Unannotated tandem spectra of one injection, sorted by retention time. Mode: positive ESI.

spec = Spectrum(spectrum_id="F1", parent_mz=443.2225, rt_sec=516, peaks=[
    (93.0692,23),
    (99.0428,16),
    (111.0832,14),
    (113.0619,14),
    (115.0741,25),
    (123.0408,100),
    (125.0575,14),
    (154.9868,16),
    (155.0679,16),
    (179.0653,30),
    (181.0867,22),
    (193.0846,34),
    (200.9845,15),
    (207.0316,34),
    (209.0867,23),
    (211.1010,14),
    (225.0085,15),
    (233.1290,14),
    (235.1411,19),
    (239.0284,14),
    (255.1178,27),
    (263.1753,16),
    (311.1550,26),
    (313.1621,25),
    (335.1848,21),
    (352.6778,39),
    (353.1948,27),
    (353.6700,27),
    (354.6874,13),
    (361.6945,15),
    (381.1938,14),
    (390.2224,14),
    (391.1898,14),
    (441.2078,33),
    (441.2460,17),
    (441.2783,21)
])

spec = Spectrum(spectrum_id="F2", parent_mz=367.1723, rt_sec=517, peaks=[
    (93.0233,25),
    (93.0686,41),
    (107.0881,37),
    (112.0843,29),
    (121.0610,91),
    (123.0426,100),
    (128.0764,26),
    (138.1007,26),
    (154.9609,23),
    (164.0776,28),
    (169.0846,28),
    (170.1558,27),
    (181.0930,33),
    (182.0923,40),
    (184.1692,28),
    (197.0802,26),
    (207.0662,37),
    (209.0752,41),
    (219.1555,27),
    (234.1176,26),
    (236.0987,24),
    (237.1463,43),
    (249.1843,26),
    (252.0844,25),
    (257.0153,25),
    (265.1362,26),
    (268.2692,34),
    (284.3033,37),
    (291.1222,25),
    (295.1581,38),
    (305.1695,26),
    (349.3445,35),
    (365.1416,48),
    (365.1896,59),
    (365.2357,54),
    (367.1762,74)
])

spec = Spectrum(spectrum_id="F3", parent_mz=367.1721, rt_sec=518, peaks=[
    (85.1000,12),
    (111.1150,12),
    (113.0592,14),
    (123.0415,69),
    (123.0798,38),
    (127.0698,12),
    (128.1067,13),
    (137.0585,49),
    (151.1454,12),
    (164.0877,12),
    (165.0879,19),
    (179.0719,17),
    (179.1113,21),
    (181.0438,12),
    (181.0799,23),
    (193.0818,22),
    (195.1049,13),
    (197.0810,23),
    (201.1082,12),
    (209.0788,23),
    (235.1328,14),
    (237.1093,46),
    (239.0892,14),
    (247.1221,14),
    (250.9680,13),
    (255.1188,15),
    (256.0822,14),
    (263.1535,12),
    (293.1338,20),
    (295.1516,32),
    (305.1739,24),
    (309.1207,15),
    (349.3480,17),
    (365.1400,27),
    (365.1855,79),
    (367.1767,100)
])

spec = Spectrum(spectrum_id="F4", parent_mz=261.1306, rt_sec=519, peaks=[
    (97.0631,7),
    (119.0870,8),
    (121.0999,5),
    (131.0886,10),
    (134.9742,8),
    (141.9808,9),
    (142.9814,7),
    (145.0879,9),
    (151.0339,6),
    (151.0743,5),
    (168.1193,10),
    (172.0260,8),
    (181.1232,5),
    (183.0983,5),
    (191.0022,6),
    (194.9944,6),
    (197.1139,6),
    (202.1284,5),
    (217.0038,7),
    (218.9948,8),
    (233.8920,6),
    (236.0275,6),
    (243.8866,7),
    (258.8533,4),
    (261.1294,100)
])

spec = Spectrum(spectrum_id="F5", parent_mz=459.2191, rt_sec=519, peaks=[
    (80.0227,20),
    (97.0661,31),
    (99.0802,22),
    (101.0695,20),
    (123.0412,100),
    (123.1132,16),
    (125.0229,28),
    (137.0592,80),
    (139.0330,27),
    (179.0654,18),
    (181.0855,22),
    (182.1211,16),
    (183.0623,37),
    (191.0011,22),
    (193.0872,18),
    (193.1214,19),
    (195.0988,20),
    (198.0801,20),
    (207.0270,21),
    (223.0912,19),
    (225.0584,17),
    (233.1100,17),
    (237.1217,19),
    (253.1030,38),
    (255.1200,73),
    (267.1114,18),
    (269.1375,52),
    (271.1162,24),
    (295.1552,22),
    (311.1528,27),
    (329.1538,21),
    (385.1843,32),
    (440.8280,16),
    (456.2285,27),
    (457.2085,40),
    (457.3535,17)
])

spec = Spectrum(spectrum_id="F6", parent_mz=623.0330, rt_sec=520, peaks=[
    (80.1023,31),
    (95.0842,37),
    (123.0384,63),
    (125.9897,36),
    (163.0704,37),
    (165.0559,39),
    (210.9191,29),
    (211.0911,32),
    (226.9174,40),
    (226.9756,32),
    (227.1857,29),
    (227.9228,37),
    (228.9100,55),
    (237.1111,27),
    (245.9429,28),
    (246.9145,59),
    (251.1241,34),
    (267.9409,43),
    (269.9392,28),
    (274.9371,31),
    (287.9462,69),
    (295.1154,29),
    (299.0576,30),
    (329.1559,32),
    (331.9579,37),
    (333.9447,31),
    (337.1950,27),
    (373.9681,39),
    (393.9771,68),
    (415.9815,64),
    (476.0113,32),
    (533.2478,28),
    (540.0009,66),
    (621.3143,54),
    (621.3811,33),
    (623.0253,100)
])

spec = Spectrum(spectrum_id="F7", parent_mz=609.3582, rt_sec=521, peaks=[
    (85.0988,6),
    (97.0639,7),
    (99.0436,7),
    (121.0610,5),
    (123.0423,16),
    (137.0544,10),
    (141.0898,5),
    (151.0662,6),
    (155.0715,6),
    (181.0792,7),
    (197.0746,7),
    (211.0905,13),
    (211.1186,5),
    (233.1247,5),
    (235.1357,7),
    (237.1091,6),
    (239.2053,6),
    (253.1103,5),
    (291.1566,7),
    (307.1206,5),
    (307.1802,9),
    (323.1472,6),
    (323.1713,5),
    (327.1452,11),
    (337.1698,7),
    (341.1660,6),
    (346.1581,6),
    (353.1583,6),
    (363.1817,9),
    (417.2080,5),
    (551.2845,6),
    (607.2439,7),
    (607.2902,14),
    (607.3523,10),
    (607.4170,6),
    (609.3612,100)
])

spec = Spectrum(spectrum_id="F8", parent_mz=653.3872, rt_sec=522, peaks=[
    (89.0578,7),
    (97.0636,18),
    (120.0892,10),
    (123.0410,45),
    (125.0960,8),
    (137.0601,9),
    (137.0942,11),
    (149.1291,8),
    (163.0737,12),
    (165.0517,10),
    (181.0898,16),
    (193.0841,11),
    (197.0769,19),
    (219.0997,13),
    (219.1380,9),
    (227.1263,8),
    (229.1198,12),
    (235.1327,9),
    (249.1923,8),
    (256.1252,9),
    (275.8990,8),
    (284.1329,9),
    (295.1855,9),
    (309.1372,11),
    (319.2372,9),
    (335.2207,8),
    (353.1509,10),
    (355.1395,16),
    (367.2131,10),
    (395.2021,9),
    (407.3058,9),
    (409.2534,10),
    (412.2519,8),
    (489.4901,8),
    (651.3282,17),
    (653.3779,100)
])

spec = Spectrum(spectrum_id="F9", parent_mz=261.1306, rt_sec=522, peaks=[
    (91.0536,5),
    (97.1033,6),
    (100.9643,5),
    (108.0902,5),
    (109.0964,5),
    (115.9668,5),
    (121.1009,5),
    (123.0773,6),
    (124.0877,5),
    (128.9900,2),
    (131.0001,4),
    (139.0735,4),
    (147.0108,3),
    (151.1156,5),
    (152.9700,3),
    (154.9753,5),
    (155.0661,4),
    (156.0914,4),
    (158.9948,3),
    (161.1320,5),
    (181.0898,5),
    (183.1056,7),
    (203.0703,5),
    (218.1337,5),
    (219.1987,4),
    (222.9617,7),
    (243.8809,4),
    (261.1315,100)
])

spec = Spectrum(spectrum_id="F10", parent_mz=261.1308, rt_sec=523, peaks=[
    (81.0682,10),
    (94.9395,12),
    (118.9830,13),
    (123.0393,12),
    (123.0763,10),
    (135.1204,17),
    (154.9647,10),
    (160.9952,13),
    (182.0468,11),
    (183.1034,10),
    (187.9971,12),
    (188.1168,13),
    (189.0597,14),
    (203.1020,10),
    (209.0107,12),
    (235.0252,14),
    (237.9985,4),
    (258.2314,8),
    (261.1286,100)
])

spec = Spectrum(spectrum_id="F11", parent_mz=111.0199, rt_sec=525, peaks=[
    (78.9988,60),
    (83.9961,17),
    (88.0036,100),
    (89.0013,15),
    (93.0019,7),
    (93.9989,5),
    (97.0092,68),
    (98.0028,34),
    (98.9968,4),
    (100.0128,11),
    (101.0092,6),
    (106.0158,9),
    (107.0145,8),
    (109.0203,4)
])

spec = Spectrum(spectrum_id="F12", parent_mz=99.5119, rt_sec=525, peaks=[
    (79.0018,21),
    (79.9959,10),
    (83.0819,6),
    (83.9944,5),
    (88.0038,100),
    (89.0014,33),
    (97.0100,58),
    (98.0077,33)
])

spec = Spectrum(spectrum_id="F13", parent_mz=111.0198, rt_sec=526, peaks=[
    (78.9992,45),
    (79.9962,8),
    (83.9959,18),
    (84.9942,5),
    (88.0036,100),
    (89.0021,36),
    (91.0082,6),
    (93.0002,7),
    (93.0679,3),
    (97.0088,83),
    (98.0013,15),
    (100.0122,19),
    (101.0100,3),
    (106.0149,4),
    (109.0195,6),
    (111.0190,3)
])

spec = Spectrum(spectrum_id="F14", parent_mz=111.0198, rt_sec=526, peaks=[
    (78.9984,52),
    (79.9951,11),
    (83.9959,11),
    (84.9940,5),
    (88.0038,100),
    (89.0019,21),
    (91.0049,8),
    (93.0000,5),
    (93.0697,3),
    (95.0512,4),
    (97.0090,76),
    (98.0017,27),
    (98.9981,7),
    (100.0130,27),
    (101.0103,5),
    (106.0131,19),
    (109.0153,4)
])

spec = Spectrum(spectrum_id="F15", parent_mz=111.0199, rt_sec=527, peaks=[
    (78.9984,66),
    (79.9977,8),
    (83.9975,22),
    (84.9931,6),
    (88.0034,100),
    (89.0012,50),
    (91.0069,5),
    (93.0024,7),
    (97.0088,86),
    (97.0971,4),
    (97.1327,5),
    (97.9532,8),
    (98.0010,31),
    (100.0137,13),
    (106.0146,16),
    (109.0165,10)
])

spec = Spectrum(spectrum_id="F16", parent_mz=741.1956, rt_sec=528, peaks=[
    (91.0604,7),
    (123.0421,10),
    (123.0785,9),
    (137.0584,19),
    (147.0641,45),
    (149.0469,31),
    (167.0547,8),
    (191.0031,22),
    (197.0777,8),
    (207.0328,22),
    (221.0813,25),
    (223.0947,7),
    (225.0423,11),
    (239.0952,18),
    (255.1222,7),
    (265.0188,10),
    (266.9975,14),
    (281.0500,58),
    (283.0479,20),
    (295.1068,6),
    (299.0626,100),
    (300.0599,18),
    (301.0608,9),
    (311.1505,7),
    (326.9668,14),
    (341.0176,7),
    (342.0100,11),
    (344.9740,15),
    (355.0637,15),
    (359.0284,25),
    (383.2087,8),
    (415.0320,21),
    (417.0341,11),
    (429.0898,27),
    (430.0875,13),
    (503.1098,26)
])

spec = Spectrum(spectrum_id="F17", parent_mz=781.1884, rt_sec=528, peaks=[
    (123.0432,10),
    (137.0571,8),
    (153.0570,8),
    (191.0007,8),
    (193.0817,8),
    (197.0835,9),
    (207.0309,19),
    (209.0293,9),
    (210.0141,8),
    (222.1940,7),
    (225.0587,16),
    (244.9282,7),
    (255.1143,9),
    (265.0141,9),
    (267.0003,25),
    (267.9965,12),
    (281.0506,21),
    (286.0092,14),
    (287.0148,7),
    (297.0766,10),
    (299.0631,10),
    (355.0647,8),
    (356.0735,17),
    (357.0683,14),
    (371.1021,13),
    (372.1038,11),
    (373.1011,16),
    (403.2003,16),
    (429.0866,10),
    (447.1267,8),
    (505.1102,9),
    (693.9933,46),
    (736.0372,10),
    (779.3627,12),
    (779.5912,8),
    (781.1842,100)
])

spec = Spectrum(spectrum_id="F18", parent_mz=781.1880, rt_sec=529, peaks=[
    (97.0647,4),
    (123.0437,4),
    (137.0557,6),
    (138.0633,3),
    (191.0029,4),
    (207.0305,7),
    (207.0997,4),
    (223.0665,6),
    (225.0426,4),
    (253.1098,5),
    (255.1193,4),
    (266.9977,12),
    (268.9969,5),
    (271.1168,4),
    (281.0549,6),
    (285.0094,8),
    (286.0116,5),
    (297.0843,5),
    (298.0826,3),
    (299.0669,8),
    (300.0655,6),
    (343.0191,3),
    (355.0689,9),
    (356.0719,8),
    (357.0731,6),
    (359.0284,3),
    (371.1035,13),
    (372.1082,8),
    (373.1045,9),
    (415.1899,3),
    (429.0830,4),
    (431.0864,6),
    (445.1287,4),
    (447.1196,6),
    (693.9862,10),
    (781.1852,100)
])

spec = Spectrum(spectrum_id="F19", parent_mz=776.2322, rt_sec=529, peaks=[
    (123.0405,11),
    (137.0591,12),
    (149.0449,20),
    (167.0559,13),
    (178.9607,11),
    (191.0014,21),
    (207.0311,44),
    (210.0111,11),
    (223.0653,25),
    (225.0387,13),
    (265.0203,19),
    (267.0027,29),
    (267.9976,11),
    (281.0490,69),
    (282.0528,17),
    (283.0505,13),
    (285.0108,37),
    (297.0840,19),
    (297.9301,15),
    (299.0621,74),
    (342.0188,18),
    (343.0071,13),
    (355.0710,65),
    (356.0665,15),
    (359.0330,24),
    (371.1039,100),
    (372.0995,31),
    (373.1010,18),
    (399.2059,14),
    (429.0874,42),
    (445.1167,36),
    (446.1246,27),
    (447.1169,11),
    (694.0168,14),
    (773.6183,12),
    (773.6853,13)
])

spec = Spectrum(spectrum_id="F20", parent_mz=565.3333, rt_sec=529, peaks=[
    (90.0516,5),
    (95.0858,7),
    (115.0760,6),
    (123.0407,7),
    (125.0177,4),
    (137.0594,14),
    (137.1001,5),
    (145.0103,5),
    (155.1026,8),
    (193.0842,8),
    (209.2066,5),
    (223.0650,5),
    (237.1139,7),
    (249.1175,5),
    (265.1095,5),
    (277.0991,6),
    (282.2771,13),
    (291.1249,6),
    (291.1610,7),
    (303.1407,5),
    (310.3161,15),
    (325.1662,5),
    (327.2270,5),
    (327.3413,11),
    (331.1472,5),
    (341.1753,5),
    (399.2126,6),
    (463.2956,6),
    (521.0406,5),
    (531.5632,5),
    (562.2816,6),
    (562.4366,5),
    (563.2506,6),
    (563.3723,6),
    (563.4172,7),
    (565.3315,100)
])

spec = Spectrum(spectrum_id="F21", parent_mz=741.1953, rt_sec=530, peaks=[
    (123.0423,9),
    (123.0798,7),
    (147.0654,34),
    (148.0676,8),
    (149.0445,31),
    (167.0539,18),
    (183.0622,7),
    (197.0804,7),
    (207.0303,8),
    (221.0853,30),
    (225.0436,22),
    (239.0938,20),
    (265.0225,9),
    (267.0004,6),
    (281.0520,54),
    (282.0541,13),
    (283.0483,13),
    (285.0070,8),
    (299.0630,100),
    (300.0630,25),
    (301.0600,12),
    (326.9647,14),
    (341.0172,7),
    (355.0703,23),
    (356.0656,6),
    (357.0711,7),
    (359.0296,29),
    (360.0332,6),
    (369.1179,10),
    (415.0360,20),
    (416.0413,9),
    (429.0881,41),
    (430.0908,19),
    (431.0938,6),
    (503.1084,40),
    (739.3911,8)
])

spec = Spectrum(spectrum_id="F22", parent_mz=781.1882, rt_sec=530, peaks=[
    (83.0486,10),
    (97.0634,6),
    (109.1003,8),
    (121.0603,10),
    (123.0411,25),
    (123.0791,7),
    (137.0551,7),
    (147.0658,8),
    (169.0847,7),
    (207.0338,13),
    (209.0281,7),
    (209.0834,12),
    (215.0215,7),
    (223.0649,12),
    (225.0412,7),
    (267.9962,11),
    (271.1129,10),
    (285.0096,19),
    (299.0627,11),
    (302.0539,8),
    (355.0690,23),
    (356.0736,9),
    (361.0306,10),
    (371.1085,11),
    (443.2230,8),
    (445.1214,9),
    (475.2405,7),
    (506.1192,7),
    (561.9583,8),
    (693.9922,17),
    (694.9921,9),
    (736.0419,12),
    (778.4554,7),
    (779.3907,9),
    (779.6141,10),
    (781.1913,100)
])

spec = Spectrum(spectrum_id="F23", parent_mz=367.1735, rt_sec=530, peaks=[
    (77.0005,14),
    (83.0894,16),
    (101.0574,23),
    (111.1147,30),
    (119.0848,25),
    (120.0874,15),
    (121.0650,42),
    (123.0432,100),
    (123.0756,15),
    (135.1147,17),
    (137.0564,23),
    (137.0954,14),
    (149.0495,17),
    (153.0883,23),
    (164.0765,26),
    (179.0689,23),
    (179.1048,15),
    (181.0881,27),
    (182.0863,28),
    (184.8845,17),
    (187.1453,16),
    (195.1002,18),
    (197.0815,38),
    (214.1356,22),
    (221.1215,20),
    (223.0936,16),
    (235.1346,27),
    (237.1145,31),
    (293.1286,20),
    (305.1657,15),
    (307.1891,15),
    (365.1192,29),
    (365.1567,51),
    (365.1954,51),
    (365.2302,34),
    (367.1685,80)
])

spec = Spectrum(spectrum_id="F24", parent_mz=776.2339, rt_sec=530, peaks=[
    (97.0624,33),
    (123.0416,99),
    (123.0802,29),
    (136.0587,27),
    (149.0438,26),
    (153.0884,30),
    (197.0799,46),
    (207.0319,89),
    (209.0842,28),
    (211.0933,27),
    (214.9917,25),
    (223.0642,68),
    (223.0849,29),
    (224.0700,28),
    (225.0444,39),
    (225.9329,42),
    (233.0780,34),
    (266.0218,25),
    (266.9991,27),
    (267.1188,35),
    (281.0510,90),
    (283.0347,26),
    (285.0102,71),
    (297.0829,63),
    (299.0594,50),
    (311.1498,27),
    (341.0310,42),
    (355.0644,39),
    (356.0762,34),
    (359.0285,25),
    (361.1847,26),
    (371.1018,76),
    (445.1181,40),
    (541.9764,29),
    (693.9961,100),
    (772.6912,34)
])

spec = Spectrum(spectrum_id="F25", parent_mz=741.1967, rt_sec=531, peaks=[
    (111.0794,17),
    (123.0425,25),
    (161.0990,15),
    (195.1094,18),
    (197.0771,29),
    (207.1015,26),
    (209.0757,22),
    (221.1127,17),
    (225.0423,39),
    (235.1293,34),
    (239.0906,19),
    (239.1239,15),
    (240.0906,18),
    (248.9910,23),
    (281.0533,38),
    (282.0597,26),
    (283.0467,14),
    (299.0640,100),
    (300.0503,18),
    (329.1596,19),
    (337.1284,16),
    (341.0195,15),
    (341.1614,21),
    (344.9693,20),
    (351.1801,17),
    (355.0654,24),
    (359.0360,19),
    (360.0421,15),
    (361.0300,15),
    (385.1879,16),
    (388.2053,14),
    (415.0398,23),
    (430.0948,16),
    (503.1048,30),
    (504.1117,44),
    (739.3797,14)
])

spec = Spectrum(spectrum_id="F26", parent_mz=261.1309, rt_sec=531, peaks=[
    (93.0659,4),
    (97.0639,6),
    (106.0645,7),
    (112.9532,4),
    (120.0894,6),
    (121.0997,5),
    (141.0918,5),
    (160.9678,3),
    (161.1103,6),
    (167.0119,3),
    (176.1177,4),
    (191.0157,5),
    (205.1203,6),
    (234.1858,8),
    (243.1193,6),
    (245.1146,4),
    (261.1303,100)
])

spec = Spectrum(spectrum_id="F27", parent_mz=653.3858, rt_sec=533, peaks=[
    (97.0654,7),
    (97.1040,5),
    (101.0617,5),
    (109.0997,6),
    (123.0410,7),
    (137.0578,19),
    (193.0867,10),
    (195.1002,8),
    (197.0880,5),
    (199.0807,7),
    (209.0812,5),
    (223.0947,9),
    (235.1328,6),
    (245.0434,5),
    (255.2128,6),
    (269.1229,6),
    (271.0512,6),
    (307.1502,6),
    (309.1438,7),
    (311.1465,14),
    (326.1709,8),
    (329.1567,13),
    (337.1297,5),
    (337.1542,5),
    (339.1555,6),
    (345.1644,10),
    (353.2468,6),
    (369.2130,6),
    (387.1692,5),
    (413.1829,6),
    (460.3719,6),
    (477.3495,6),
    (607.3959,7),
    (651.3530,6),
    (651.3776,7),
    (653.3880,100)
])

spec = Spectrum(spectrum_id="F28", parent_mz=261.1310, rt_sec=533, peaks=[
    (100.0764,4),
    (105.0716,7),
    (107.0858,5),
    (111.0814,6),
    (121.0879,3),
    (123.1132,7),
    (129.0752,3),
    (133.0648,5),
    (143.0306,4),
    (167.9768,4),
    (168.9573,3),
    (175.0781,7),
    (189.9660,5),
    (200.1981,3),
    (222.0369,4),
    (258.0384,5),
    (261.1316,100)
])

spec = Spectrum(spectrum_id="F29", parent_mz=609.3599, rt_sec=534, peaks=[
    (83.0499,8),
    (95.0848,5),
    (101.0690,6),
    (123.0405,19),
    (137.0588,7),
    (137.0976,9),
    (138.0653,9),
    (139.0776,7),
    (141.0526,6),
    (147.0640,6),
    (151.0763,9),
    (155.0334,9),
    (163.9414,6),
    (165.0863,8),
    (183.0620,6),
    (191.0723,7),
    (193.0853,7),
    (231.1329,5),
    (247.0938,6),
    (249.1444,8),
    (253.1517,6),
    (275.1423,6),
    (283.1149,9),
    (307.1137,8),
    (312.1827,10),
    (327.1367,5),
    (340.1436,5),
    (345.1503,6),
    (363.1701,8),
    (365.1942,6),
    (369.2281,6),
    (377.1481,6),
    (606.3976,6),
    (607.2634,10),
    (607.2979,19),
    (609.3638,100)
])

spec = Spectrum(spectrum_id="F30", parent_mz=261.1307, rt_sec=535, peaks=[
    (95.0841,6),
    (101.0596,5),
    (107.0850,6),
    (113.0593,5),
    (123.0403,5),
    (133.9554,6),
    (145.9671,7),
    (147.0957,5),
    (155.9958,6),
    (158.0769,6),
    (160.9565,6),
    (165.0928,5),
    (169.0882,5),
    (175.0630,5),
    (176.0594,4),
    (183.1027,5),
    (186.9734,2),
    (203.0983,4),
    (214.9842,8),
    (218.8291,5),
    (243.8861,11),
    (254.1194,5),
    (259.0137,5),
    (259.0731,7),
    (261.1328,100)
])

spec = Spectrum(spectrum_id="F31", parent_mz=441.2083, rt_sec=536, peaks=[
    (83.0488,17),
    (95.0835,21),
    (97.0647,31),
    (99.0455,33),
    (100.1155,19),
    (111.1166,18),
    (113.0572,20),
    (121.0634,39),
    (121.0995,26),
    (123.0420,100),
    (137.0582,40),
    (164.0823,23),
    (177.0902,32),
    (179.1078,19),
    (181.0808,25),
    (193.0880,30),
    (197.0801,50),
    (209.0794,41),
    (209.1110,37),
    (223.0908,17),
    (235.1314,20),
    (237.1080,22),
    (251.1267,43),
    (253.1089,27),
    (255.1305,23),
    (265.1475,16),
    (277.1942,17),
    (295.1551,26),
    (311.1445,21),
    (326.1704,17),
    (351.1706,21),
    (369.1959,23),
    (405.2355,16),
    (439.1742,26),
    (439.2224,39),
    (441.2122,93)
])

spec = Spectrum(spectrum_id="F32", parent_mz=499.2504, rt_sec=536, peaks=[
    (81.0695,20),
    (99.0382,19),
    (109.0660,17),
    (113.0662,18),
    (121.0974,36),
    (123.0398,54),
    (124.0847,25),
    (139.0415,22),
    (155.0685,17),
    (169.0671,17),
    (169.0868,20),
    (175.1081,17),
    (179.1055,26),
    (181.0816,31),
    (195.0979,22),
    (211.0930,19),
    (225.0768,17),
    (235.1353,20),
    (251.1328,24),
    (255.1205,18),
    (261.2594,16),
    (270.0747,22),
    (294.1470,17),
    (295.1477,38),
    (307.1240,16),
    (309.1731,53),
    (341.1674,20),
    (351.1775,23),
    (353.1929,18),
    (357.1637,16),
    (367.1810,18),
    (460.8251,17),
    (496.2458,19),
    (497.2747,50),
    (497.3961,19),
    (499.2440,100)
])

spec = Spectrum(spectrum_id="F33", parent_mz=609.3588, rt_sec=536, peaks=[
    (81.0715,4),
    (85.0290,5),
    (95.0849,5),
    (109.0971,5),
    (122.0241,4),
    (123.0407,12),
    (131.9841,4),
    (137.0545,4),
    (149.0909,5),
    (179.1056,6),
    (181.1340,6),
    (183.0623,4),
    (183.1000,5),
    (195.0971,5),
    (197.0795,5),
    (224.0995,4),
    (237.1055,4),
    (239.0872,4),
    (249.2688,6),
    (251.1323,4),
    (266.9949,4),
    (267.1215,5),
    (271.1197,7),
    (291.1146,4),
    (310.3059,5),
    (324.1513,6),
    (363.1872,6),
    (366.1639,5),
    (394.2168,5),
    (403.1611,4),
    (423.1883,4),
    (431.3524,5),
    (573.4990,4),
    (607.2763,5),
    (607.3309,6),
    (609.3605,100)
])

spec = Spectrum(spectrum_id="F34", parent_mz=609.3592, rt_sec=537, peaks=[
    (121.0624,6),
    (121.0982,6),
    (123.0418,15),
    (123.0793,10),
    (124.0428,6),
    (137.0579,18),
    (155.0695,10),
    (169.0466,6),
    (177.0855,7),
    (181.0824,9),
    (193.0764,7),
    (195.1031,12),
    (197.0783,11),
    (209.0774,13),
    (209.1115,7),
    (237.1077,9),
    (239.1211,8),
    (251.0969,7),
    (251.1297,5),
    (253.1037,8),
    (255.1221,6),
    (266.1561,6),
    (281.1366,6),
    (295.1294,9),
    (295.1427,9),
    (309.1642,6),
    (311.1452,8),
    (337.1583,6),
    (349.2045,6),
    (372.1059,6),
    (561.5431,6),
    (587.4407,5),
    (607.3110,9),
    (607.3759,6),
    (607.5092,6),
    (609.3617,100)
])

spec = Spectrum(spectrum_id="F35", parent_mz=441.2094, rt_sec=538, peaks=[
    (91.0556,28),
    (113.0563,32),
    (122.0730,29),
    (123.0398,100),
    (123.0776,46),
    (125.0215,41),
    (125.0960,41),
    (135.1162,37),
    (136.0886,31),
    (137.0540,81),
    (143.0375,33),
    (163.0709,51),
    (167.0323,28),
    (167.0752,31),
    (181.0805,61),
    (183.0592,27),
    (197.0758,34),
    (221.1073,39),
    (223.0904,32),
    (227.0862,31),
    (235.1767,27),
    (251.0731,48),
    (251.1219,82),
    (253.1076,49),
    (254.1125,30),
    (265.1198,45),
    (281.1849,33),
    (295.1598,29),
    (305.2283,35),
    (311.1497,71),
    (313.1241,35),
    (313.1562,37),
    (332.1648,34),
    (379.1743,36),
    (403.3536,30),
    (439.2320,76)
])

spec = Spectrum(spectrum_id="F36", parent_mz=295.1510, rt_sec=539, peaks=[
    (82.0747,10),
    (83.0871,10),
    (91.0543,10),
    (97.0639,21),
    (99.0420,9),
    (107.0409,10),
    (109.0280,10),
    (121.0836,10),
    (123.0424,58),
    (133.9848,10),
    (137.0581,9),
    (137.0957,16),
    (149.0236,9),
    (165.0878,14),
    (177.0868,22),
    (180.0425,9),
    (181.0853,43),
    (182.0883,12),
    (195.0996,26),
    (205.1646,12),
    (208.1035,9),
    (213.9380,11),
    (221.1199,10),
    (221.9894,10),
    (233.0237,10),
    (233.1175,10),
    (235.1338,15),
    (236.0996,11),
    (237.1113,43),
    (239.1204,13),
    (255.0826,10),
    (267.0045,17),
    (268.0582,10),
    (293.1364,40),
    (293.1671,33),
    (295.1545,100)
])

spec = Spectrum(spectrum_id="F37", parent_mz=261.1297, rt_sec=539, peaks=[
    (98.0953,5),
    (111.0772,4),
    (117.0691,4),
    (135.1191,5),
    (138.0953,5),
    (138.9890,4),
    (142.0885,3),
    (152.9846,5),
    (166.0509,3),
    (179.1077,3),
    (187.1469,3),
    (189.0903,5),
    (189.9803,5),
    (248.9753,4),
    (261.1311,100)
])

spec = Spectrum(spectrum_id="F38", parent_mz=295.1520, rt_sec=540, peaks=[
    (87.0937,9),
    (93.0679,12),
    (95.0516,9),
    (109.1020,12),
    (123.0379,23),
    (123.0791,24),
    (124.0805,10),
    (124.1172,10),
    (131.0840,17),
    (137.0993,21),
    (139.0767,19),
    (158.1243,14),
    (159.9825,12),
    (161.1389,10),
    (165.0856,12),
    (166.0878,15),
    (169.0475,9),
    (175.0024,12),
    (177.0893,22),
    (179.0666,29),
    (181.0824,10),
    (184.9932,10),
    (189.1276,10),
    (190.9983,9),
    (195.1067,15),
    (211.1053,15),
    (222.1172,10),
    (233.1146,10),
    (234.1201,10),
    (235.1288,27),
    (265.1136,10),
    (281.0509,13),
    (283.0352,12),
    (293.1310,36),
    (293.1725,58),
    (295.1513,100)
])

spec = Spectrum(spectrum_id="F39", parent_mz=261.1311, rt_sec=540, peaks=[
    (93.0729,6),
    (108.9398,6),
    (109.0684,11),
    (123.0805,8),
    (135.9833,8),
    (160.9968,9),
    (179.0701,7),
    (183.1844,9),
    (187.9837,6),
    (189.0660,4),
    (191.0687,9),
    (191.9585,8),
    (213.8918,4),
    (217.0196,5),
    (218.8905,7),
    (221.8855,6),
    (222.1562,4),
    (244.1583,3),
    (245.8742,9),
    (261.1319,100)
])

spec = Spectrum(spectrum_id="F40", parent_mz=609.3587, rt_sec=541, peaks=[
    (97.0620,6),
    (123.0393,27),
    (123.0808,8),
    (133.0898,6),
    (137.0577,14),
    (150.9777,5),
    (166.0572,7),
    (177.1239,5),
    (181.0863,9),
    (195.0996,10),
    (199.0292,7),
    (207.0988,5),
    (209.0815,9),
    (211.0984,15),
    (237.0791,8),
    (237.1257,6),
    (252.2000,6),
    (253.0958,5),
    (261.0075,6),
    (307.1561,6),
    (313.2431,8),
    (322.1652,7),
    (329.1563,10),
    (351.1765,6),
    (353.1634,9),
    (359.1651,8),
    (363.2095,8),
    (367.1923,6),
    (491.4224,5),
    (498.3098,7),
    (606.3644,6),
    (606.4315,7),
    (607.2518,5),
    (607.2886,8),
    (607.3294,11),
    (609.3668,100)
])

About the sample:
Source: Eggerthella lenta
Acquired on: maXis
Preparation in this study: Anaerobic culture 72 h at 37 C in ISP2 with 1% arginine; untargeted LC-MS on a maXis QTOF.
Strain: DSM15644
Time: 72 h
Method: maXis
Setting: anaerobic, 37 C
Medium: ISP2 with 1% arginine
Data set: UCSF E lenta cultures of 30 isolates
